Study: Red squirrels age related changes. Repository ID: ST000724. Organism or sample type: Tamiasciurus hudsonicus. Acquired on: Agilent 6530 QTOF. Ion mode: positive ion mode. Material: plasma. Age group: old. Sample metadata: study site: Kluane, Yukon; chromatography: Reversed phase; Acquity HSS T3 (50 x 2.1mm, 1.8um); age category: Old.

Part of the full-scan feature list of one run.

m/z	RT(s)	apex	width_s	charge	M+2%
291.194	1218	5.2e3	9	1	-
251.200	1218	4.0e3	6	1	-
415.283	1220	7.2e3	4	1	-
648.432	1220	3.3e3	5	-	-
425.231	1221	8.1e3	4	1	-
385.239	1221	3.7e3	6	1	-
953.348	1221	7.2e3	7	-	-
957.795	1221	3.2e3	5	-	-
950.913	1222	9.1e3	3	-	-
955.907	1222	3.1e3	3	-	-
950.798	1223	1.0e4	6	-	-
953.240	1223	8.1e3	6	-	-
261.147	1223	7.6e3	6	1	-
955.683	1223	5.0e3	7	-	-
279.233	1223	1.2e4	5	1	-
315.254	1223	9.5e3	5	1	-
297.243	1224	1.1e4	5	1	-
239.165	1224	8.8e3	4	-	-
377.230	1224	3.7e3	6	1	-
976.258	1224	3.3e3	5	-	-
976.379	1225	3.6e3	3	-	-
404.264	1226	4.8e3	5	-	-
369.229	1226	4.7e3	5	1	-
295.198	1227	3.1e3	3	-	-
291.193	1228	8.0e3	6	1	-
365.231	1228	5.3e3	4	1	-
251.202	1228	4.4e3	5	1	-
413.267	1229	1.1e4	5	1	-
391.284	1230	7.1e3	5	1	-
503.335	1230	7.5e3	7	1	-
423.286	1231	4.4e3	3	-	-
499.306	1231	4.1e3	5	-	-
614.332	1231	7.2e3	5	1	-
500.305	1231	3.9e3	7	-	-
631.357	1231	3.8e3	5	1	23
437.192	1231	3.5e3	5	-	-
200.201	1231	3.4e3	5	-	-
416.265	1232	1.1e4	5	1	-
636.315	1232	9.0e3	5	1	11
596.322	1232	4.0e3	5	1	-
